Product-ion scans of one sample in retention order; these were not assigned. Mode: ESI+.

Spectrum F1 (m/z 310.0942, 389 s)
91.0540;5|103.0519;12|106.0644;5|107.0527;6|121.0965;5|124.0567;6|131.0496;52|131.0997;5|132.0575;10|134.0651;9|135.0433;7|136.0477;5|147.0401;15|163.0432;6|180.0659;100|181.0568;8|210.1720;5|281.0936;5

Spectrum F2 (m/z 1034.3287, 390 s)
131.0470;7|163.0488;5|181.0464;20|311.0874;6|329.1015;100|330.1053;22|347.1118;54|348.1154;21|491.1585;4|509.1633;35|510.1709;7|510.2215;8|524.1508;4|526.1906;62|527.1934;19|528.1960;10

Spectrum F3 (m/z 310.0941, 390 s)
103.0534;15|131.0487;58|132.0526;11|134.0595;11|134.1001;4|135.0539;10|147.0444;15|148.0544;6|162.0491;7|163.0504;4|169.1007;5|180.0658;100|181.0673;15

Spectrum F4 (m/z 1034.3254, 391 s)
131.0473;8|163.0344;5|181.0490;24|311.0883;9|329.1024;100|330.1223;26|346.7761;5|347.1140;77|348.1334;13|491.1499;6|509.1566;46|510.1550;18|511.1496;6|526.1908;90|526.2714;19|526.3306;9|527.1921;25|528.1956;9

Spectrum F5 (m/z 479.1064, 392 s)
81.0366;3|85.0289;14|97.0270;4|127.0374;4|143.1226;4|145.0484;5|147.0471;5|238.9722;3|249.0890;5|292.1894;4|317.0634;100|318.0729;15

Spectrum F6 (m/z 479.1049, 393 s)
73.0351;4|85.0277;11|97.0271;6|105.0314;3|127.0355;8|131.0656;3|145.0509;3|163.0422;4|249.0727;6|317.0639;100|318.0706;12|319.0626;4

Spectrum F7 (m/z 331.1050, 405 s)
79.0563;6|81.0697;13|91.0553;7|103.0555;14|104.0546;4|107.0811;3|109.0629;10|119.0491;8|121.0998;2|123.0462;2|129.0701;2|131.0495;100|132.0564;7|137.0549;5|137.0853;2|147.0425;3|149.0581;3|165.0590;4

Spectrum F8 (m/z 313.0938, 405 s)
77.0378;3|81.0693;3|91.0541;6|95.0495;1|103.0540;27|104.0584;2|109.0643;6|119.0485;4|123.0777;1|131.0498;100|131.1268;1|132.0525;14|135.0450;2|137.0598;2|165.0541;6|205.1077;1|257.8101;1|313.0926;2

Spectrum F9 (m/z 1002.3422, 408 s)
131.0482;15|147.0388;2|165.0567;11|166.0543;2|183.0679;6|184.0685;2|313.1069;64|314.1164;11|315.1224;3|331.1180;100|332.1252;27|333.1297;3|475.1600;3|493.1773;23|494.1852;7|510.2016;4|511.2013;3|831.0048;2

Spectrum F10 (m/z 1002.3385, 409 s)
131.0474;10|165.0534;9|166.0561;2|183.0590;5|293.1071;2|295.0962;1|313.1083;46|314.1091;11|315.1068;1|331.1178;100|331.2504;2|332.1213;19|493.1687;31|494.1635;5|495.1895;2|510.1936;5|510.3325;2|511.2113;2

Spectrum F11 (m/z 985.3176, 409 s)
131.0484;49|147.0377;6|165.0564;26|183.0595;10|295.1001;6|309.0898;7|313.1070;100|314.1125;27|331.1182;88|332.1189;20|457.1621;5|475.1686;7|493.1696;84|494.1729;30|495.1679;6|495.4088;6|623.1407;6|985.3239;25

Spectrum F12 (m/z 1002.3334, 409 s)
131.0489;9|149.0596;2|165.0545;8|166.0546;1|183.0685;4|295.0938;1|313.1094;37|314.1176;8|315.1116;2|331.1179;100|332.1227;23|333.1214;4|493.1764;19|494.1800;7|510.1952;5|510.2617;2|511.1826;3|999.2529;1

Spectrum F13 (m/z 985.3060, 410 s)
131.0497;50|149.0622;8|165.0556;38|183.0662;6|293.1034;8|295.0881;6|313.1074;95|313.1836;13|314.1173;29|327.1223;7|331.1157;77|332.1230;18|493.1675;100|494.1776;27|494.2480;16|805.2720;8|806.2693;7|985.3187;25

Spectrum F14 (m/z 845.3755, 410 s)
131.0493;45|149.0594;7|165.0587;9|253.1987;9|257.2089;6|281.1848;10|299.1990;35|299.2599;10|300.2045;8|313.1119;31|317.2113;26|318.2104;14|331.1197;52|332.1320;7|335.2171;28|336.2360;13|493.1687;100|494.1899;22

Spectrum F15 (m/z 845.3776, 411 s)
131.0492;41|132.0554;8|165.0567;26|271.2006;12|281.1865;8|299.2002;62|300.2076;8|313.1062;59|314.1117;14|317.2141;22|331.1154;64|332.1243;17|335.2205;38|336.2230;8|493.1705;100|494.1761;24|499.2650;8|499.3167;10

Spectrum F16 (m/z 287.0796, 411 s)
85.0734;6|119.0502;5|135.0754;5|147.0449;47|167.0325;100|168.0347;6|193.1239;6

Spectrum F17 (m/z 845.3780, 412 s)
131.0483;38|149.0615;6|165.0549;17|183.0716;6|271.2081;10|281.1936;5|282.1807;5|299.2006;49|300.2005;17|313.1065;34|314.1073;10|317.2144;25|318.2135;7|331.1194;45|332.1253;10|335.2229;28|493.1714;100|494.1682;20

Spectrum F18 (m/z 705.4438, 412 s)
123.1187;4|161.0963;4|173.1339;4|175.0977;4|177.1032;5|179.1512;5|191.1089;4|253.1909;6|259.1615;3|271.2122;14|281.1907;8|299.1997;93|300.2028;18|317.2080;76|318.2140;18|319.2245;6|335.2198;100|336.2252;17

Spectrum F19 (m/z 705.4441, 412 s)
123.1159;7|139.1117;9|175.1083;4|179.1107;3|191.1015;3|203.1192;3|253.2011;5|257.1598;4|271.2060;10|281.1907;7|289.2158;5|299.1992;100|300.2040;22|317.2112;75|318.2171;22|335.2208;97|336.2285;18|336.2809;9

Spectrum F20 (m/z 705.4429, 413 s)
95.0849;3|123.1159;7|139.1129;6|149.1328;4|177.0913;3|243.1391;3|253.1976;5|257.1562;3|271.2050;12|272.2123;3|281.1875;6|289.2237;3|299.2005;84|300.2065;17|317.2112;67|318.2165;14|335.2219;100|336.2286;17

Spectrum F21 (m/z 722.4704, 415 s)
97.0999;4|121.0741;3|123.1340;3|175.1156;3|271.1949;4|277.1881;3|299.1971;31|300.2026;7|315.1863;3|317.2087;23|318.2108;4|333.2013;3|335.2242;100|336.2239;24|337.2109;3|353.2343;9|370.2585;34|371.2605;14

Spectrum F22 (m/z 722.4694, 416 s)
225.1626;4|253.1871;3|271.1980;3|281.1893;4|297.1755;3|299.2007;21|300.1999;5|317.2087;21|318.2058;6|335.2220;100|336.2217;29|337.2243;4|353.2258;12|355.2183;3|370.2622;20|370.3479;4|371.2657;5|372.2585;5

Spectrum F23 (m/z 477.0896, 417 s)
81.0698;5|91.0516;6|97.0373;5|109.0628;7|131.0530;8|132.0590;6|147.0410;14|201.1023;8|277.0947;6|301.0712;100|302.0732;20|303.0759;8|309.0959;5|318.1014;4|477.0866;7

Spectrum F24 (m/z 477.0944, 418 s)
81.0564;3|123.0402;4|131.0487;7|133.0753;4|147.0441;12|148.0518;4|151.0766;7|249.0722;4|255.0955;3|267.0984;4|301.0695;100|302.0676;19|302.1328;5|317.0762;6|425.1572;3

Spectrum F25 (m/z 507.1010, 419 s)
85.0335;3|131.0499;60|143.9435;8|147.0474;8|165.0536;15|313.1000;3|331.0815;100|331.2623;4|332.0859;19|333.0821;13

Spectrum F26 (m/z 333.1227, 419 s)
81.0694;16|91.0555;11|95.0859;7|103.0535;11|107.0873;10|109.0660;10|119.0496;9|119.0849;5|120.0520;4|123.0802;10|131.0501;100|132.0520;14|133.1029;4|137.0574;10|147.0471;14|151.0745;9|165.0593;9|195.1223;4

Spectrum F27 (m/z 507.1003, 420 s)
77.0444;3|103.0520;3|112.0951;3|131.0477;34|143.1159;3|165.0552;4|165.0817;4|183.0614;3|235.0951;3|313.0982;3|331.0808;100|332.0894;23|333.0845;5|397.1139;3

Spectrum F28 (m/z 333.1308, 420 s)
79.0525;12|81.0683;20|85.0666;8|92.0567;8|93.0707;7|95.0831;9|103.0536;20|105.0678;10|109.0637;10|119.0544;9|119.0847;7|123.0815;8|131.0500;100|132.0527;27|133.1039;8|137.0587;9|147.0433;19|271.2017;8

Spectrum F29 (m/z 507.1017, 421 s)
131.0482;30|139.1024;3|147.0462;5|149.0751;5|165.0558;10|331.0821;100|332.0836;22|333.0721;3|507.1064;3

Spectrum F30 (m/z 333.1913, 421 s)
79.0535;17|81.0677;20|93.0693;15|95.0849;15|103.0563;18|105.0714;11|109.0626;18|119.0494;19|119.0957;9|121.1004;18|131.0499;100|132.0540;20|137.0608;9|145.0968;10|147.0432;23|151.0697;14|165.0568;13|173.0967;8

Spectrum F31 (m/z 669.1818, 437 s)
71.0489;4|147.0423;4|219.0775;4|341.1245;6|361.0934;100|362.0961;13|363.1129;4|523.1448;28|523.2360;4|524.1456;9

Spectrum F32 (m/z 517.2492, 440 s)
81.0706;13|123.0774;11|123.1184;29|127.0361;6|145.1015;7|151.0782;16|169.0856;38|169.1229;100|170.0871;7|170.1270;13|187.1286;8|188.1390;6|213.1566;7|295.1614;8|313.2330;8|331.1728;40|332.1793;7|463.2226;8

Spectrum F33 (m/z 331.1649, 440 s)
69.0367;6|81.0690;18|91.0543;10|97.0633;8|103.0534;15|105.0662;7|107.0927;7|109.0618;11|119.0472;10|119.0816;8|123.1159;21|131.0494;100|132.0525;15|137.0584;10|161.1322;7|165.0509;7|177.0580;8|310.2311;7

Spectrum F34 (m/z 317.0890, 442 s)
81.0685;6|93.0672;7|105.0648;7|109.1003;14|117.0385;8|119.0849;8|145.0231;15|147.1320;8|149.0633;10|155.0916;7|162.0899;6|167.0322;100|168.0406;11|177.0556;71|178.0638;11|213.1626;9|224.1305;6|275.0943;6

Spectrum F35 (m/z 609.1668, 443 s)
71.0496;10|73.0257;5|85.0287;19|129.0529;8|147.0551;5|177.0491;5|233.1138;6|301.0711;100|302.0725;24|302.1238;9|303.0853;37|304.0831;8|377.0971;5|447.1236;5|465.1449;6

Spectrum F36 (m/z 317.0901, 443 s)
81.0694;6|89.0370;11|93.0693;10|119.0893;6|125.0223;5|133.0979;5|137.0565;7|145.0253;16|145.0574;5|157.1037;5|167.0337;100|168.0362;13|171.1163;6|177.0545;83|178.0565;14|193.0475;10|213.1709;9|299.2015;5

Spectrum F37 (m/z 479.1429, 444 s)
85.0323;4|145.0235;4|145.0553;4|147.0460;4|167.0364;6|177.0518;13|223.1146;3|233.0397;3|317.1028;100|318.1095;13|319.1334;3

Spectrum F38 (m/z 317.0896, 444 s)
81.0702;4|117.0322;5|119.0862;6|125.0192;4|131.0835;5|136.0745;3|145.0282;10|149.0572;8|153.0455;3|163.1026;4|167.0343;100|168.0363;10|177.0561;88|178.0571;11|181.0618;3|185.1244;4|193.0570;7|213.1734;3

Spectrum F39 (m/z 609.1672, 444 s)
71.0507;7|85.0302;6|129.0527;9|147.0495;5|285.0836;11|287.0988;14|288.1379;5|301.0714;100|302.0776;13|303.0883;29|303.1570;7|304.0962;5|463.1495;6|465.3270;5|473.1978;5

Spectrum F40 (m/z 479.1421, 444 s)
85.0285;7|127.0452;4|145.0485;3|167.0324;10|177.0553;14|317.1027;100|318.1063;14|319.1046;4

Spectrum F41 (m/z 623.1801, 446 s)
71.0516;5|85.0276;11|129.0588;6|147.0667;10|195.0334;4|281.0576;2|315.0852;100|316.0872;11|317.0994;32|426.3218;3|445.1517;4|477.1425;50|478.1395;17|479.1408;4|479.1879;4|487.2770;2|521.6832;3

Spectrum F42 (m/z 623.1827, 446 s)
71.0520;3|85.0302;8|129.0579;5|147.0672;6|199.0145;2|281.0662;2|315.0878;100|316.0939;17|317.0996;32|318.1081;5|359.1221;2|427.1694;2|455.6899;2|477.1418;54|478.1428;10|479.1433;3|519.3904;2|623.1818;5

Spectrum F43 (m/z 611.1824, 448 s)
71.0498;14|75.0391;7|85.0283;33|91.0422;7|129.0547;12|147.0654;13|153.0155;8|193.1260;8|287.0924;77|288.0898;21|288.1410;9|301.0656;13|301.1068;7|303.0872;100|304.0912;27|329.0986;7|447.1386;8|463.1217;7

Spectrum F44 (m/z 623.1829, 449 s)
71.0510;6|72.0512;1|85.0287;11|129.0535;6|147.0669;2|263.0490;2|311.1770;1|315.0872;100|316.0898;19|317.0989;20|317.2212;1|318.1015;2|318.1873;2|471.1863;1|476.5738;1|477.1392;53|478.1509;17|479.1388;6

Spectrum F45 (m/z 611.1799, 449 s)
71.0513;4|85.0283;11|127.0335;6|129.0567;9|145.0500;4|147.0653;6|249.0734;4|286.0848;4|287.0906;100|288.0903;15|289.0934;5|299.0796;4|303.0866;53|304.1140;8|354.1013;4|431.1168;5|449.1403;5|465.1612;4

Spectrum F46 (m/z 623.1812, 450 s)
71.0476;5|85.0284;7|119.0732;2|127.0382;3|129.0542;6|175.1453;2|181.0607;3|315.0862;100|316.0889;24|317.1064;18|317.1839;3|383.1481;3|408.3103;3|427.1307;2|445.1391;3|477.1419;51|478.1506;20|479.1597;4

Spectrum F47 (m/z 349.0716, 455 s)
79.0520;6|81.0689;8|93.0680;7|95.0916;8|103.0512;17|107.0513;5|107.0840;9|131.0499;100|131.9843;6|132.0519;17|133.1166;5|135.0820;8|135.1170;9|137.0968;7|145.0995;5|173.1436;5|209.1304;6|279.1704;8

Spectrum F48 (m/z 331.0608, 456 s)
69.0698;2|79.0533;2|91.0568;4|95.0858;3|103.0531;20|107.0861;3|119.0480;4|131.0493;100|132.0515;12|146.1505;2|147.0483;3|159.0815;2|163.0752;3|183.0183;3|183.0758;2|232.0303;2|256.1942;2|266.2101;2

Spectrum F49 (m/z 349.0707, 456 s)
81.0666;9|92.0541;5|95.0961;10|103.0542;14|107.0890;14|119.0489;7|121.1040;6|131.0486;100|132.0550;12|133.1081;6|135.0810;7|135.1201;6|163.0855;5|184.1167;5|211.1434;5|239.2068;6|247.2000;5|297.1931;6

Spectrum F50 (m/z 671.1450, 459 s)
147.0483;8|177.0579;12|207.0653;100|208.0763;12|303.0504;11|304.0704;8|339.1043;8|351.1039;9|369.1196;25|371.1159;5

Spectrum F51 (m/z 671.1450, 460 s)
119.0461;3|120.0548;5|131.0494;6|175.0463;5|177.0560;13|192.9080;3|207.0657;100|208.0725;18|209.0737;5|303.0465;12|309.0873;4|339.1052;10|342.1354;4|347.2664;4|351.1108;9|369.1219;11

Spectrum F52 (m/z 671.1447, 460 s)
129.0485;4|147.0505;4|177.0566;16|207.0673;100|207.1686;4|208.0606;9|265.1502;4|288.0487;3|303.0510;12|304.0527;4|339.1084;17|351.1029;7|369.1167;12|477.2557;3|583.3856;3

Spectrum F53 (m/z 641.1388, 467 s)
145.0297;4|147.0612;2|177.0560;100|178.0587;11|195.1950;2|303.0464;15|304.0474;4|304.0995;2|321.0978;8|322.1043;2|339.1111;10|340.1258;2

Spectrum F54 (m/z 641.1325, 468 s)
95.1002;2|117.0356;4|145.0287;3|177.0566;100|178.0620;8|179.0592;2|245.1374;3|303.0528;16|304.0507;2|317.0956;2|321.1022;5|339.1087;13

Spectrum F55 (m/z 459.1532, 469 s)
79.0536;3|85.0317;4|91.0557;6|93.0708;26|103.0548;82|104.0562;5|119.0586;4|121.0646;100|122.0709;7|127.0501;4|131.0495;74|132.0548;4|149.0598;85|150.0624;9|191.1522;3|193.1625;3|279.0956;4|281.0946;3

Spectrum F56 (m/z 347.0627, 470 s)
69.0485;42|131.0311;41|133.1001;65|133.1557;37|135.1141;46|143.0826;27|169.1496;28|177.0618;63|187.0715;44|286.0514;100|314.0383;86|315.0407;28|332.0494;96|333.0617;34

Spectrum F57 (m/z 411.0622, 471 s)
77.0429;3|81.0686;8|91.0558;4|103.0558;11|109.0647;11|119.0481;3|119.0714;4|131.0497;100|132.0534;10|137.0614;18|149.0614;9|149.0967;4|150.0488;3|165.0517;9|191.1397;3|326.1458;4

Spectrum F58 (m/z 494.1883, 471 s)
91.0542;4|93.0689;13|94.0674;5|103.0546;33|104.0576;7|107.0434;4|119.0507;6|121.0677;50|122.0674;5|131.0501;75|132.0492;7|149.0604;100|150.0593;13|165.0439;5|279.0979;36|280.1022;10|297.1138;6|298.1143;6

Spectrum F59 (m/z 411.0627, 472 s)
77.0418;3|79.0558;5|81.0684;7|91.0557;7|103.0543;13|105.0386;4|107.0493;4|109.0655;9|119.0504;7|120.0562;4|131.0498;100|132.0535;7|137.0607;22|138.0586;3|149.0578;15|165.0527;7|332.0312;4|337.0883;3

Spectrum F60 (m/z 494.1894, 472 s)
93.0706;8|103.0533;27|104.0572;5|121.0652;60|122.0713;6|131.0489;82|131.1175;4|132.0546;9|147.0426;3|149.0600;100|150.0628;9|155.0612;3|165.0532;5|257.1509;3|277.0956;3|279.1005;30|280.1029;3|297.1131;10

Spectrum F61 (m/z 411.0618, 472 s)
77.0305;3|81.0671;7|91.0524;5|93.0674;2|103.0543;11|107.0490;4|109.0661;7|119.0499;6|131.0486;100|132.0524;10|133.0537;4|135.0366;3|137.0627;16|147.0407;6|149.0605;7|165.0567;4|280.0463;2

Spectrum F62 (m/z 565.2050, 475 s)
71.0480;6|85.0262;14|87.0899;5|129.0524;11|147.0583;6|177.0558;100|178.0576;17|257.0779;23|258.0861;5|311.0938;4|321.0988;7|339.1143;20|340.0742;4|340.1089;8|367.1278;4|385.1618;4

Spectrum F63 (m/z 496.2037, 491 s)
95.0859;9|105.0670;22|123.0822;21|124.0905;4|131.0555;7|133.0655;42|147.0473;4|149.0606;11|151.0749;100|152.0757;11|169.0970;4|295.1087;4|317.1139;4

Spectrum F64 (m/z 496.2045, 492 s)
95.0849;3|105.0690;19|107.0443;2|123.0798;20|124.0857;4|131.0488;3|133.0654;26|134.0704;4|149.0577;5|151.0754;100|152.0765;9|169.0856;6|224.1780;1|295.1172;2|313.1360;2|331.1379;1

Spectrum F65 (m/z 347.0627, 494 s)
125.0247;16|153.0166;61|180.0871;9|255.0338;24|259.0596;16|283.0281;11|287.0515;34|288.0517;10|289.0294;16|300.0240;14|303.0480;21|304.0594;31|313.1858;9|315.0497;55|316.0513;12|332.0514;100|333.0593;20|345.0536;15

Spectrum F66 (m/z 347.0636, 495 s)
153.0196;42|154.0166;5|180.0397;9|206.0190;5|255.0322;14|259.0659;5|283.0232;9|287.0511;25|288.0576;6|300.0243;5|300.0695;5|301.0370;5|303.0530;13|304.0604;11|315.0497;31|316.0452;11|332.0506;100|333.0528;19

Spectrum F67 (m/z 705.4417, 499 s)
81.0709;4|123.1184;10|177.0882;4|213.1655;4|219.1320;4|241.1610;4|253.1890;5|259.1699;13|271.2044;20|272.2068;6|281.1876;6|289.2164;5|299.1992;100|300.2054;19|317.2118;96|318.2147;18|335.2198;31|336.2298;8

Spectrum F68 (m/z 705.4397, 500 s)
123.1200;7|177.0941;6|219.1356;4|241.1567;4|243.2061;4|253.1905;8|259.1711;13|271.2069;14|281.1909;10|289.2182;5|299.1999;95|300.2036;23|317.2116;100|318.2137;28|319.2201;5|335.2183;44|336.2329;6|353.2311;5

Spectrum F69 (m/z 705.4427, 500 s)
95.0849;4|123.1209;7|139.1126;5|161.0948;4|253.1908;7|259.1665;11|271.2034;12|281.1902;5|289.2135;8|299.2004;71|300.2046;21|315.1930;5|317.2099;100|318.2148;23|319.2061;4|335.2188;31|336.2294;7|353.2229;4

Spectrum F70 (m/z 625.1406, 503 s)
145.0264;4|147.0411;4|177.0543;100|178.0627;6|195.0657;4|287.0515;27|321.0950;5|339.1118;27|340.1234;5

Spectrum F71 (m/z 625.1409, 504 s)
145.0329;4|145.0735;4|148.8102;4|177.0557;100|177.1157;5|178.0546;9|195.0605;4|287.0550;18|287.1443;3|288.0551;4|321.0936;7|321.1945;4|339.1064;11|340.0948;4

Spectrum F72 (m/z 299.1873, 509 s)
81.0714;15|95.0859;13|105.0693;16|107.0864;14|119.0861;16|121.0653;10|121.0989;16|133.0662;17|143.0826;11|145.1006;17|147.1139;12|157.1014;12|161.0596;71|161.1350;11|167.0350;100|175.1426;10|211.1444;11|253.1939;13

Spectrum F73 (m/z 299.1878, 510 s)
81.0714;8|93.0691;6|95.0847;5|105.0723;11|107.0853;6|119.0854;7|121.1002;10|123.1155;7|133.0650;8|133.1025;7|145.1033;5|157.0990;6|161.0599;55|167.0337;100|168.0363;5|197.1332;7|243.1387;5|253.1965;5

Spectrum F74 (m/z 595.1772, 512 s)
71.0479;6|73.0286;8|85.0282;17|115.0396;8|129.0550;10|133.0488;6|147.0635;8|209.0464;7|287.0915;52|288.0943;11|301.1077;100|302.1108;17|313.1117;3|343.1245;4|367.1176;5|397.1325;3|427.1396;4|445.1435;4

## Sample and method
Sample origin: Eremophila succinea
Mass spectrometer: micrOTOF-Q II
Setting: eremean
Material: leaf extract
Phylogenetic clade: h
Dataset: Plant tribe Myoporeae: 291 species and subspecies
